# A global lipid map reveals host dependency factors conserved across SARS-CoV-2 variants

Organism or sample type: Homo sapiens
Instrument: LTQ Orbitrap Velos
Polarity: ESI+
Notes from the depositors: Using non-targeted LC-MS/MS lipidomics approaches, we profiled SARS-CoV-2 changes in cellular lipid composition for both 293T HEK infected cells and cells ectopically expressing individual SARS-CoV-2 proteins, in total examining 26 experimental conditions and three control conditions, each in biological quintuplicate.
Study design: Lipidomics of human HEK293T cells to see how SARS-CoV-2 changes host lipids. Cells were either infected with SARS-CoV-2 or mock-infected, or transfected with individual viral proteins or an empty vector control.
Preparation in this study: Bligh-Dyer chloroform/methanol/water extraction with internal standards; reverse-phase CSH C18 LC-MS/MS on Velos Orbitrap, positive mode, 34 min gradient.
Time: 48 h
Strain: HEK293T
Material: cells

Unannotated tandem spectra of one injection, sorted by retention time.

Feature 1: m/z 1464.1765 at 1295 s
720.585	1.000
744.586	0.642
758.684	0.124
734.590	0.098
927.557	0.089
1405.112	0.048
903.505	0.047
719.023	0.022
745.593	0.015
868.658	0.012
742.908	0.010

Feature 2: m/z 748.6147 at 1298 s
184.057	1.000
705.567	0.727
185.087	0.234
607.605	0.122
186.084	0.076
386.306	0.051
625.657	0.034
483.340	0.031
509.482	0.012

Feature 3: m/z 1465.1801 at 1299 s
720.615	1.000
746.670	0.871
745.777	0.137
760.660	0.127
734.644	0.122
721.625	0.113
929.788	0.078
903.643	0.071
722.596	0.057
1407.255	0.050
744.592	0.043
759.677	0.023
928.690	0.017
735.772	0.016
1406.636	0.014
758.766	0.013
747.569	0.011

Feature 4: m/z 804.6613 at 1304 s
184.074	1.000
663.533	0.568
164.009	0.328
745.530	0.191
641.551	0.180
186.079	0.177
146.982	0.175
185.077	0.141
120.967	0.114
385.273	0.106
415.322	0.099
386.278	0.087
761.518	0.084
463.217	0.082
429.290	0.050
568.044	0.050
233.956	0.048
703.439	0.047
323.996	0.047
609.010	0.045
239.936	0.044
185.787	0.043

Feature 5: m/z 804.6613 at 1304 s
663.583	1.000
761.552	0.756
619.746	0.584
745.612	0.513
746.661	0.430
605.672	0.372
419.340	0.313
390.275	0.312
786.583	0.173
184.164	0.156
744.896	0.150
420.440	0.127
415.346	0.103
521.596	0.093
523.428	0.080
386.284	0.077
664.704	0.071
762.597	0.070
641.529	0.063
621.703	0.063
681.619	0.061
760.496	0.061

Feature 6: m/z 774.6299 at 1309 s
184.040	1.000
185.036	0.186
731.490	0.173
186.056	0.031
633.646	0.027
651.656	0.011

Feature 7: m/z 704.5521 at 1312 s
340.294	1.000
341.297	0.670
339.291	0.599
184.074	0.141
267.289	0.119
365.267	0.108
266.286	0.094
313.274	0.093
364.263	0.089
314.277	0.088
315.281	0.075
366.268	0.063
97.101	0.059
95.086	0.048
268.291	0.048
109.102	0.046
266.258	0.038
563.651	0.033
380.983	0.032
578.097	0.031
135.118	0.031
507.338	0.031

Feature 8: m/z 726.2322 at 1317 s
682.490	1.000
164.009	0.669
120.967	0.247
562.531	0.217
584.513	0.168
683.493	0.149
386.245	0.096
387.248	0.090
279.270	0.085
145.999	0.081
441.241	0.074
280.273	0.073
442.243	0.069
681.487	0.061
563.534	0.031
165.014	0.030
121.102	0.030
460.252	0.029
602.521	0.028
585.517	0.024
135.118	0.022
97.065	0.022

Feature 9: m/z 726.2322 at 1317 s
682.603	1.000
683.573	0.278
681.718	0.125
386.306	0.075
387.313	0.060
164.025	0.043
562.611	0.036
584.627	0.036
602.628	0.029
460.413	0.018
442.287	0.015
459.441	0.014
441.321	0.010

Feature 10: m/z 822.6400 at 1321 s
184.006	1.000
681.508	0.121
763.520	0.103
762.540	0.060
639.536	0.024
510.473	0.014
184.804	0.010

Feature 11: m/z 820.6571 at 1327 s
762.673	1.000
761.676	0.512
184.131	0.198
679.498	0.196
760.728	0.095
635.721	0.087
802.756	0.050
776.714	0.046
777.562	0.039
634.935	0.035
633.768	0.029
759.997	0.022
763.285	0.021
784.512	0.017
677.763	0.013
692.440	0.012

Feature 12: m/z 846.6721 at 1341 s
661.715	1.000
705.691	0.295
788.736	0.206
787.868	0.040
786.640	0.034
662.361	0.020
802.635	0.015
846.678	0.015
704.833	0.013
706.453	0.011
